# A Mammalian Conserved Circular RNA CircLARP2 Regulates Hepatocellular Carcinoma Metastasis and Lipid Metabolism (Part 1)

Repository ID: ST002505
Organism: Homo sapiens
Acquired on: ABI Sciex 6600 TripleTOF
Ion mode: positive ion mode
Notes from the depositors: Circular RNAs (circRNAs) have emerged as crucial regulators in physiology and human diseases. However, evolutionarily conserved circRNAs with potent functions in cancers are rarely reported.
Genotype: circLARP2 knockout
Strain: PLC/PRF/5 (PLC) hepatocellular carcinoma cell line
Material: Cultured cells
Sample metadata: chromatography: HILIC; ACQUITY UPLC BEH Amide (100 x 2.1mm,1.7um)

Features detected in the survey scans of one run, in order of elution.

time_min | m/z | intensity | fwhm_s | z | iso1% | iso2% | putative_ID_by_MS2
7.57 | 426.988 | 2.5e4 | 7 | 1 | 12 | - | C9H14N2NaO12P2+
7.58 | 423.078 | 6.9e5 | 5 | 1 | 10 | 2 | C8H21N6O10P2+
7.58 | 132.076 | 1.5e5 | 6 | 1 | 6 | 1 | C4H10N3O2+
7.58 | 114.065 | 8.2e4 | 6 | 1 | 6 | - | C4H8N3O+
7.58 | 194.031 | 5.4e4 | 7 | - | - | - |
7.58 | 195.015 | 2.4e4 | 6 | - | - | - | C4H8N2O5P+
7.58 | 559.103 | 2.3e4 | 8 | 1 | 20 | 5 |
7.59 | 277.138 | 7.3e4 | 8 | 1 | 16 | - |
7.59 | 216.013 | 3.1e4 | 8 | - | - | - |
7.60 | 445.057 | 2.1e4 | 6 | 1 | 12 | - |
7.61 | 180.087 | 2.4e4 | 8 | 1 | 14 | - |
7.66 | 234.086 | 1.2e5 | 4 | 1 | 12 | - | C11H12N3O3+
7.66 | 123.055 | 3.5e4 | 6 | 1 | 7 | - |
7.71 | 444.030 | 2.5e4 | 4 | 1 | 12 | - |
7.74 | 284.052 | 3.4e4 | 9 | 1 | 9 | 3 |
7.75 | 156.076 | 1.0e5 | 16 | - | - | - |
7.78 | 110.070 | 6.0e4 | 19 | 1 | 6 | - |
7.79 | 203.149 | 4.7e4 | 25 | 1 | 9 | - |
7.82 | 259.094 | 2.8e4 | 4 | - | - | - |
7.83 | 428.035 | 7.6e4 | 14 | 1 | 12 | 2 |
7.84 | 277.102 | 2.0e5 | 4 | 1 | 10 | - |
7.86 | 245.076 | 9.2e4 | 3 | 1 | 11 | - |
7.86 | 263.087 | 4.6e4 | 3 | - | - | - | C9H15N2O7+
7.87 | 176.993 | 7.7e4 | 5 | 1 | 7 | - |
7.87 | 314.963 | 3.3e4 | 6 | 1 | 6 | - |
7.88 | 484.115 | 2.8e5 | 5 | 1 | 15 | 9 |
7.88 | 292.982 | 2.0e5 | 5 | 1 | 5 | 2 |
7.88 | 310.008 | 9.8e4 | 5 | 1 | 7 | 3 |
7.88 | 334.123 | 9.0e4 | 5 | 1 | 13 | - |
7.88 | 584.954 | 2.7e4 | 5 | 1 | 14 | 5 |
7.88 | 730.234 | 2.4e4 | 8 | 1 | 32 | 11 |
7.90 | 331.034 | 2.3e4 | 7 | 1 | 12 | 7 |
7.95 | 422.034 | 2.4e4 | 10 | 1 | 13 | - |
7.98 | 426.088 | 2.1e4 | 7 | - | - | - |
8.02 | 352.115 | 2.2e4 | 11 | - | - | - | C12H22N3O7S+
8.03 | 405.008 | 1.0e5 | 10 | - | - | - |
8.04 | 170.057 | 1.4e5 | 10 | 1 | 5 | 1 |
8.04 | 246.181 | 1.3e5 | 8 | 1 | 10 | 1 |
8.04 | 389.130 | 4.0e4 | 8 | 1 | 13 | - |
8.04 | 72.080 | 3.4e4 | 10 | 1 | 5 | - |
8.04 | 508.000 | 2.9e4 | 7 | 1 | 14 | 4 |
8.06 | 322.075 | 2.6e4 | 4 | 1 | 18 | - |
8.06 | 180.087 | 2.4e4 | 4 | - | - | - |
8.07 | 375.220 | 2.4e4 | 4 | 1 | 22 | 4 |
8.07 | 404.024 | 2.2e4 | 6 | - | - | - |
8.08 | 175.118 | 6.4e4 | 14 | 1 | 7 | - | Arginine, C6H14N4O2 [M+H]+
8.11 | 427.092 | 4.3e4 | 8 | 1 | 17 | 13 |
8.11 | 357.248 | 3.5e4 | 8 | 1 | 17 | - |
8.11 | 337.898 | 3.0e4 | 3 | - | - | - |
8.13 | 242.642 | 6.4e5 | 4 | 2 | 22 | - |
8.13 | 484.274 | 1.9e5 | 5 | 1 | 22 | 4 |
8.13 | 392.128 | 2.4e4 | 4 | 1 | 23 | - |
8.14 | 484.975 | 3.9e4 | 5 | 1 | 13 | 5 |
8.15 | 369.248 | 1.3e5 | 8 | 1 | 22 | 4 |
8.18 | 613.157 | 8.9e4 | 4 | 1 | 24 | 13 |
8.18 | 307.081 | 5.9e4 | 4 | 2 | 36 | - |
8.18 | 262.049 | 3.6e4 | 7 | - | - | - |
8.25 | 86.096 | 4.6e4 | 17 | 1 | 6 | - |
8.26 | 184.072 | 7.4e6 | 21 | - | - | - | C5H15NO4P+
8.26 | 183.507 | 3.1e4 | 21 | 1 | 11 | - |
8.27 | 206.054 | 6.0e4 | 16 | 1 | 12 | - | C5H14NNaO4P+
8.30 | 367.138 | 3.4e6 | 15 | 1 | 9 | 2 | C10H29N2O8P2+
8.30 | 185.076 | 3.2e5 | 23 | - | - | - |
8.30 | 550.202 | 1.1e5 | 10 | - | - | - |
8.30 | 124.999 | 6.8e4 | 22 | 1 | 3 | - |
8.32 | 104.106 | 6.7e4 | 16 | - | - | - |
8.32 | 98.983 | 2.8e4 | 22 | - | - | - |
8.33 | 186.076 | 5.8e4 | 22 | - | - | - |
8.34 | 551.207 | 2.3e4 | 8 | 1 | 23 | 5 |
8.38 | 287.173 | 3.5e4 | 12 | - | - | - |
8.41 | 389.119 | 4.0e4 | 17 | - | - | - |
8.47 | 206.056 | 4.4e4 | 3 | - | - | - |
8.47 | 427.103 | 3.1e4 | 35 | - | - | - |
8.49 | 369.141 | 3.4e4 | 7 | - | - | - |
8.57 | 358.183 | 4.1e4 | 13 | - | - | - |
8.64 | 262.050 | 6.3e4 | 16 | - | - | - |
8.68 | 1071.463 | 3.2e4 | 5 | - | - | - |
8.68 | 952.858 | 2.8e4 | 4 | - | - | - |
8.68 | 857.576 | 2.2e4 | 4 | - | - | - |
8.69 | 952.415 | 3.8e4 | 5 | - | - | - |
8.69 | 779.610 | 3.8e4 | 4 | - | - | - |
8.69 | 857.470 | 3.7e4 | 4 | - | - | - |
8.69 | 779.518 | 3.6e4 | 5 | - | - | - |
8.69 | 857.370 | 3.6e4 | 5 | - | - | - |
8.69 | 1071.334 | 3.4e4 | 5 | 1 | 4 | - |
8.69 | 779.701 | 3.2e4 | 4 | - | - | - |
8.69 | 1071.582 | 3.1e4 | 5 | - | - | - |
8.69 | 714.723 | 3.1e4 | 4 | - | - | - |
8.69 | 857.569 | 2.9e4 | 6 | - | - | - |
8.69 | 714.644 | 2.8e4 | 4 | - | - | - |
8.69 | 952.740 | 2.8e4 | 5 | - | - | - |
8.69 | 779.437 | 2.6e4 | 5 | - | - | - |
8.69 | 779.792 | 2.6e4 | 5 | - | - | - |
8.69 | 857.175 | 2.0e4 | 6 | 2 | 143 | - |
8.70 | 779.423 | 3.4e4 | 6 | - | - | - |
8.80 | 262.049 | 6.8e4 | 36 | - | - | - |
8.95 | 358.183 | 5.2e4 | 58 | - | - | - |
9.14 | 399.142 | 7.4e4 | 67 | - | - | - | S-adenosyl-L-methionine, C15H22N6O5S [M+H]+
9.15 | 156.076 | 2.9e4 | 70 | 1 | 10 | - |
9.42 | 175.118 | 7.1e4 | 61 | - | - | - |
